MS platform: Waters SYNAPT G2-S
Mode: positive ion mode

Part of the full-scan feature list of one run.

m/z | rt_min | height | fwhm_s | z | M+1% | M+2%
317.209 | 8.35 | 2.2e2 | 23 | - | - | -
165.991 | 8.43 | 7.6e2 | 60 | - | - | -
436.344 | 8.43 | 6.9e2 | 16 | - | - | -
140.995 | 8.43 | 5.5e2 | 88 | - | - | -
174.090 | 8.43 | 4.9e2 | 69 | - | - | -
105.954 | 8.43 | 4.6e2 | 76 | - | - | -
117.960 | 8.48 | 1.1e3 | 113 | - | - | -
140.992 | 8.48 | 5.1e2 | 69 | - | - | -
429.240 | 8.48 | 3.5e2 | 72 | - | - | -
201.072 | 8.48 | 3.4e2 | 41 | - | - | -
128.958 | 8.48 | 3.4e2 | 31 | - | - | -
134.071 | 8.48 | 2.5e2 | 28 | - | - | -
537.300 | 8.56 | 2.6e3 | 20 | - | - | -
126.960 | 8.56 | 1.0e3 | 105 | - | - | -
282.221 | 8.62 | 6.3e2 | 84 | - | - | -
755.454 | 8.82 | 2.9e3 | 17 | - | - | -
133.086 | 8.82 | 2.8e3 | 29 | - | - | -
177.112 | 8.82 | 2.5e3 | 25 | - | - | -
291.231 | 8.82 | 2.2e3 | 24 | - | - | -
613.342 | 8.82 | 1.2e3 | 36 | - | - | -
124.965 | 8.96 | 2.2e3 | 100 | - | - | -
556.326 | 8.96 | 2.0e3 | 17 | - | - | -
589.015 | 8.96 | 1.3e3 | 25 | - | - | -
580.348 | 9.10 | 1.2e3 | 37 | - | - | -
226.158 | 9.10 | 7.8e2 | 32 | - | - | -
536.320 | 9.16 | 2.0e3 | 20 | - | - | -
313.213 | 9.16 | 1.9e3 | 32 | - | - | -
550.428 | 9.16 | 1.6e3 | 20 | - | - | -
181.072 | 9.16 | 6.4e2 | 40 | - | - | -
140.068 | 9.16 | 5.8e2 | 65 | - | - | -
282.278 | 9.24 | 2.9e3 | 13 | - | - | -
363.249 | 9.24 | 2.3e3 | 12 | - | - | -
448.269 | 9.24 | 2.1e3 | 17 | - | - | -
619.439 | 9.24 | 5.8e2 | 25 | - | - | -
707.485 | 9.24 | 3.6e2 | 37 | - | - | -
311.125 | 9.30 | 2.6e3 | 21 | - | - | -
327.099 | 9.30 | 1.2e3 | 17 | - | - | -
305.244 | 9.30 | 1.1e3 | 17 | - | - | -
399.212 | 9.30 | 8.9e2 | 20 | - | - | -
575.412 | 9.30 | 6.4e2 | 17 | - | - | -
707.127 | 9.30 | 4.2e2 | 32 | - | - | -
487.358 | 9.38 | 2.6e3 | 20 | - | - | -
579.349 | 9.38 | 2.0e3 | 13 | - | - | -
623.374 | 9.38 | 1.9e3 | 13 | - | - | -
531.384 | 9.38 | 1.7e3 | 20 | - | - | -
343.129 | 9.38 | 1.0e3 | 25 | - | - | -
220.112 | 9.38 | 8.5e2 | 50 | - | - | -
359.103 | 9.38 | 4.8e2 | 28 | - | - | -
284.813 | 9.38 | 4.7e2 | 45 | - | - | -
361.240 | 9.38 | 3.7e2 | 48 | - | - | -
427.208 | 9.38 | 3.6e2 | 20 | - | - | -
263.237 | 9.38 | 3.0e2 | 20 | - | - | -
357.239 | 9.44 | 2.9e3 | 25 | - | - | -
473.342 | 9.44 | 2.1e3 | 13 | - | - | -
447.270 | 9.44 | 1.7e3 | 15 | - | - | -
187.126 | 9.44 | 1.4e3 | 216 | - | - | -
622.469 | 9.44 | 8.6e2 | 15 | - | - | -
156.042 | 9.44 | 7.3e2 | 57 | - | - | -
213.146 | 9.44 | 6.6e2 | 137 | - | - | -
377.261 | 9.44 | 6.2e2 | 28 | - | - | -
395.240 | 9.44 | 5.6e2 | 45 | - | - | -
366.139 | 9.44 | 4.7e2 | 68 | - | - | -
164.930 | 9.44 | 3.9e2 | 48 | - | - | -
493.223 | 9.44 | 3.4e2 | 65 | - | - | -
374.303 | 9.44 | 3.3e2 | 32 | - | - | -
121.040 | 9.44 | 3.0e2 | 97 | - | - | -
509.199 | 9.44 | 3.0e2 | 56 | - | - | -
342.774 | 9.44 | 2.7e2 | 33 | - | - | -
114.066 | 9.52 | 1.3e3 | 113 | - | - | -
350.267 | 9.52 | 1.0e3 | 28 | - | - | -
145.105 | 9.52 | 6.2e2 | 56 | - | - | -
152.022 | 9.52 | 5.3e2 | 37 | - | - | -
136.048 | 9.52 | 5.0e2 | 71 | - | - | -
289.154 | 9.52 | 4.7e2 | 45 | - | - | -
467.291 | 9.52 | 4.0e2 | 25 | - | - | -
160.097 | 9.52 | 3.8e2 | 68 | - | - | -
135.003 | 9.52 | 3.6e2 | 92 | - | - | -
414.212 | 9.52 | 3.5e2 | 84 | - | - | -
376.257 | 9.52 | 3.1e2 | 56 | - | - | -
351.252 | 9.58 | 1.4e3 | 12 | - | - | -
405.171 | 9.58 | 1.3e3 | 65 | - | - | -
261.109 | 9.58 | 1.1e3 | 176 | - | - | -
319.260 | 9.58 | 1.0e3 | 12 | - | - | -
664.513 | 9.58 | 8.3e2 | 20 | - | - | -
239.088 | 9.58 | 5.9e2 | 76 | - | - | -
427.244 | 9.58 | 5.8e2 | 17 | - | - | -
489.192 | 9.58 | 5.8e2 | 41 | - | - | -
445.167 | 9.58 | 5.1e2 | 53 | - | - | -
240.003 | 9.58 | 4.9e2 | 71 | - | - | -
255.119 | 9.58 | 4.5e2 | 65 | - | - | -
236.997 | 9.58 | 3.5e2 | 52 | - | - | -
308.207 | 9.58 | 3.3e2 | 40 | - | - | -
104.071 | 9.58 | 3.1e2 | 81 | - | - | -
371.255 | 9.63 | 2.9e3 | 15 | - | - | -
184.889 | 9.63 | 2.0e3 | 60 | - | - | -
166.084 | 9.63 | 1.6e3 | 96 | - | - | -
360.243 | 9.63 | 1.3e3 | 116 | - | - | -
339.250 | 9.63 | 1.1e3 | 32 | - | - | -
427.302 | 9.63 | 8.5e2 | 23 | - | - | -
224.029 | 9.63 | 8.1e2 | 60 | - | - | -
